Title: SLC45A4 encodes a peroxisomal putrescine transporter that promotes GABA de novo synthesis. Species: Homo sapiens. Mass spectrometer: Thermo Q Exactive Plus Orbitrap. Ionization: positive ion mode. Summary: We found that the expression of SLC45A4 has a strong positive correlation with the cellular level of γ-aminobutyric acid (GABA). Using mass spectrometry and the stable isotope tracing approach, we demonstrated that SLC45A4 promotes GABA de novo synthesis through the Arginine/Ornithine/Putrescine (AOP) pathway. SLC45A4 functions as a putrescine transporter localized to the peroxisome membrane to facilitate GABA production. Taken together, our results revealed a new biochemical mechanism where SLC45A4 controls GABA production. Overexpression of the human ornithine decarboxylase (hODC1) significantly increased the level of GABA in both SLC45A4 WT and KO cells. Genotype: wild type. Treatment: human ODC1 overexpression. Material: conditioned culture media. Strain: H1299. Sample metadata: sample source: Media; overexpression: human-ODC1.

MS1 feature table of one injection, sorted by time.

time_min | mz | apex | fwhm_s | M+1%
5.62 | 400.254 | 4.4e4 | 25 | -
5.63 | 93.022 | 5.1e4 | 41 | -
5.63 | 194.147 | 4.4e4 | 14 | -
5.63 | 201.026 | 5.8e4 | 45 | -
5.64 | 174.014 | 7.8e4 | 5 | -
5.64 | 169.002 | 6.4e4 | 40 | -
5.64 | 460.276 | 4.5e4 | 24 | -
5.65 | 208.044 | 2.6e5 | 79 | -
5.65 | 99.056 | 8.4e4 | 139 | -
5.65 | 163.109 | 6.9e4 | 6 | -
5.65 | 143.118 | 6.6e4 | 147 | -
5.65 | 588.959 | 5.8e4 | 12 | -
5.66 | 269.045 | 8.1e4 | 6 | -
5.66 | 253.128 | 6.1e4 | 29 | -
5.66 | 154.005 | 4.9e4 | 34 | -
5.66 | 535.884 | 4.9e4 | 4 | -
5.66 | 406.280 | 4.6e4 | 7 | -
5.66 | 573.936 | 4.5e4 | 6 | -
5.67 | 233.100 | 4.7e4 | 7 | -
5.67 | 335.106 | 1.9e5 | 10 | 17
5.67 | 198.952 | 8.1e4 | 6 | -
5.69 | 197.968 | 1.0e5 | 6 | -
5.69 | 215.978 | 4.4e4 | 22 | -
5.69 | 178.881 | 1.7e5 | 5 | -
5.70 | 117.068 | 4.7e4 | 6 | -
5.70 | 86.061 | 4.6e4 | 39 | -
5.70 | 189.988 | 9.4e4 | 5 | -
5.71 | 267.108 | 2.1e5 | 9 | -
5.72 | 144.928 | 1.3e5 | 11 | -
5.73 | 144.048 | 2.0e5 | 9 | -
5.73 | 205.962 | 1.8e5 | 6 | -
5.73 | 257.090 | 9.1e4 | 10 | -
5.74 | 278.955 | 8.2e4 | 7 | -
5.74 | 149.957 | 8.2e4 | 12 | -
5.74 | 382.113 | 5.8e4 | 9 | -
5.74 | 227.944 | 5.0e4 | 5 | -
5.74 | 285.953 | 4.9e4 | 8 | -
5.74 | 78.956 | 2.5e5 | 10 | -
5.74 | 191.983 | 1.4e5 | 5 | -
5.74 | 202.969 | 9.0e4 | 9 | -
5.74 | 379.137 | 6.8e4 | 11 | -
5.74 | 243.918 | 5.9e4 | 5 | -
5.74 | 158.040 | 5.5e4 | 6 | -
5.74 | 191.051 | 5.3e4 | 10 | -
5.75 | 122.925 | 1.8e5 | 6 | -
5.75 | 122.965 | 6.7e4 | 8 | -
5.75 | 216.868 | 6.4e4 | 7 | -
5.75 | 81.988 | 6.3e4 | 11 | -
5.75 | 298.924 | 5.6e4 | 10 | -
5.76 | 381.110 | 2.7e5 | 9 | -
5.76 | 312.902 | 2.6e5 | 7 | -
5.76 | 294.930 | 2.1e5 | 7 | -
5.76 | 315.084 | 1.9e5 | 12 | -
5.76 | 353.079 | 1.9e5 | 10 | -
5.76 | 261.074 | 1.8e5 | 10 | -
5.76 | 291.084 | 1.6e5 | 13 | -
5.76 | 217.047 | 1.4e5 | 10 | -
5.76 | 296.928 | 1.4e5 | 10 | -
5.76 | 152.203 | 1.3e5 | 26 | -
5.76 | 240.882 | 1.3e5 | 7 | -
5.76 | 249.074 | 1.3e5 | 15 | -
5.76 | 289.141 | 1.3e5 | 9 | -
5.76 | 236.916 | 1.2e5 | 5 | -
5.76 | 305.100 | 1.1e5 | 9 | -
5.76 | 409.184 | 1.0e5 | 10 | -
5.76 | 255.952 | 8.7e4 | 9 | -
5.76 | 220.942 | 7.2e4 | 6 | -
5.76 | 301.116 | 7.1e4 | 11 | -
5.76 | 349.126 | 6.3e4 | 11 | -
5.76 | 409.272 | 6.0e4 | 11 | -
5.76 | 393.152 | 4.8e4 | 8 | -
5.76 | 276.832 | 4.8e4 | 4 | -
5.76 | 114.893 | 4.7e4 | 6 | -
5.77 | 96.928 | 2.6e5 | 7 | -
5.77 | 204.227 | 2.2e5 | 18 | -
5.77 | 365.157 | 1.7e5 | 9 | -
5.77 | 214.926 | 1.5e5 | 10 | -
5.77 | 139.915 | 1.5e5 | 9 | -
5.77 | 314.898 | 1.0e5 | 7 | -
5.77 | 635.856 | 9.7e4 | 6 | -
5.77 | 293.100 | 6.3e4 | 11 | -
5.77 | 224.908 | 6.3e4 | 10 | -
5.77 | 230.958 | 5.3e4 | 9 | -
5.77 | 611.941 | 5.2e4 | 4 | -
5.77 | 203.886 | 5.1e4 | 5 | -
5.77 | 567.939 | 4.9e4 | 4 | -
5.77 | 316.920 | 4.5e4 | 2 | -
5.77 | 277.084 | 1.1e5 | 6 | -
5.77 | 533.884 | 6.5e4 | 4 | -
5.77 | 279.102 | 5.8e4 | 11 | -
5.77 | 347.183 | 5.8e4 | 8 | -
5.77 | 195.855 | 4.8e4 | 7 | -
5.77 | 278.838 | 4.7e4 | 7 | -
5.78 | 178.874 | 2.6e5 | 6 | -
5.78 | 177.135 | 2.1e5 | 12 | -
5.78 | 574.912 | 1.3e5 | 5 | 32
5.78 | 202.926 | 1.2e5 | 8 | -
5.78 | 138.920 | 1.0e5 | 7 | -
5.78 | 162.900 | 1.0e5 | 8 | -
5.78 | 453.210 | 6.8e4 | 11 | -
5.78 | 258.074 | 6.3e4 | 11 | -
5.78 | 275.089 | 4.5e4 | 6 | -
5.78 | 303.121 | 4.4e4 | 6 | -
5.78 | 196.953 | 1.9e5 | 9 | -
5.78 | 213.942 | 1.9e5 | 11 | -
5.78 | 209.261 | 1.9e5 | 18 | -
5.78 | 112.896 | 1.4e5 | 8 | -
5.78 | 255.063 | 9.4e4 | 10 | -
5.78 | 216.837 | 7.8e4 | 9 | -
5.78 | 196.853 | 6.8e4 | 10 | -
5.78 | 190.056 | 6.1e4 | 8 | -
5.78 | 278.108 | 5.9e4 | 10 | -
5.78 | 316.995 | 5.8e4 | 7 | -
5.78 | 232.842 | 4.6e4 | 4 | -
5.79 | 550.912 | 8.3e4 | 5 | -
5.79 | 232.811 | 1.4e5 | 8 | -
5.79 | 192.028 | 4.5e4 | 7 | -
5.81 | 244.035 | 6.0e4 | 7 | -
5.82 | 219.027 | 2.3e5 | 8 | -
5.82 | 263.146 | 4.7e4 | 7 | -
5.82 | 205.047 | 4.7e4 | 9 | -
5.83 | 193.996 | 7.4e4 | 10 | -
5.83 | 319.116 | 6.0e4 | 13 | -
5.83 | 207.237 | 5.6e4 | 11 | -
5.84 | 252.171 | 1.3e5 | 17 | -
5.84 | 236.018 | 5.1e4 | 5 | -
5.84 | 198.018 | 4.7e4 | 11 | -
5.84 | 219.039 | 4.7e4 | 7 | -
5.84 | 177.018 | 4.4e4 | 7 | -
5.84 | 221.007 | 7.8e4 | 12 | -
5.85 | 126.991 | 8.2e4 | 6 | -
5.86 | 100.087 | 1.2e5 | 38 | -
5.86 | 273.074 | 2.4e5 | 6 | -
5.86 | 247.058 | 1.6e5 | 14 | -
5.86 | 196.023 | 1.2e5 | 7 | -
5.86 | 454.936 | 5.0e4 | 2 | -
5.86 | 206.129 | 4.7e4 | 3 | -
5.86 | 188.128 | 4.4e4 | 8 | -
5.87 | 224.128 | 1.4e5 | 48 | -
5.87 | 203.032 | 9.4e4 | 8 | -
5.87 | 226.017 | 5.7e4 | 3 | -
5.87 | 592.390 | 4.8e4 | 3 | -
5.87 | 470.910 | 4.6e4 | 3 | -
5.87 | 337.105 | 4.5e4 | 2 | -
5.88 | 193.012 | 1.1e5 | 14 | -
5.88 | 269.019 | 1.0e5 | 12 | -
5.88 | 591.073 | 1.0e5 | 3 | -
5.88 | 342.239 | 5.5e4 | 88 | -
5.88 | 375.098 | 5.4e4 | 4 | -
5.88 | 230.248 | 5.2e4 | 11 | -
5.88 | 334.977 | 5.2e4 | 2 | -
5.88 | 117.091 | 5.1e4 | 5 | -
5.88 | 537.143 | 2.3e5 | 6 | -
5.88 | 553.117 | 1.8e5 | 3 | -
5.88 | 575.099 | 1.2e5 | 4 | -
5.88 | 348.157 | 9.9e4 | 8 | -
5.88 | 588.959 | 9.1e4 | 12 | -
5.88 | 141.066 | 7.2e4 | 14 | -
5.88 | 157.170 | 7.1e4 | 43 | -
5.88 | 160.181 | 6.5e4 | 25 | -
5.88 | 145.097 | 5.5e4 | 36 | -
5.88 | 174.113 | 4.9e4 | 22 | -
5.88 | 75.101 | 4.4e4 | 32 | -
5.89 | 221.140 | 1.7e5 | 17 | -
5.89 | 490.270 | 1.2e5 | 7 | -
5.89 | 332.982 | 1.1e5 | 7 | -
5.89 | 375.030 | 7.2e4 | 6 | -
5.89 | 120.056 | 5.7e4 | 38 | -
5.89 | 208.255 | 5.7e4 | 12 | -
5.89 | 159.113 | 5.3e4 | 5 | -
5.89 | 96.056 | 4.9e4 | 35 | -
5.89 | 636.417 | 4.7e4 | 2 | -
5.89 | 222.149 | 4.3e4 | 3 | -
5.89 | 281.056 | 2.4e5 | 6 | -
5.89 | 559.124 | 7.7e4 | 6 | -
5.89 | 606.370 | 6.2e4 | 3 | -
5.89 | 160.097 | 5.0e4 | 4 | -
5.90 | 265.177 | 2.3e5 | 43 | -
5.90 | 610.932 | 1.5e5 | 5 | 50
5.90 | 775.241 | 8.7e4 | 6 | -
5.90 | 325.197 | 7.1e4 | 11 | -
5.90 | 161.165 | 6.5e4 | 49 | -
5.90 | 146.081 | 6.4e4 | 35 | -
5.90 | 222.113 | 5.5e4 | 13 | -
5.90 | 312.165 | 5.4e4 | 8 | -
5.90 | 270.148 | 5.0e4 | 2 | -
5.90 | 462.117 | 2.5e5 | 6 | -
5.90 | 555.908 | 2.3e5 | 11 | 28
5.90 | 715.304 | 1.8e5 | 5 | 41
5.90 | 574.911 | 1.6e5 | 5 | 44
5.90 | 129.077 | 1.4e5 | 31 | -
5.90 | 550.912 | 1.4e5 | 5 | -
5.90 | 567.939 | 8.1e4 | 4 | -
5.90 | 112.113 | 8.0e4 | 26 | -
5.90 | 313.154 | 8.0e4 | 7 | -
5.90 | 256.133 | 7.5e4 | 7 | -
5.90 | 416.249 | 7.4e4 | 15 | -
5.90 | 589.943 | 7.3e4 | 4 | -
5.90 | 562.344 | 7.0e4 | 13 | -
5.90 | 535.883 | 6.3e4 | 13 | -
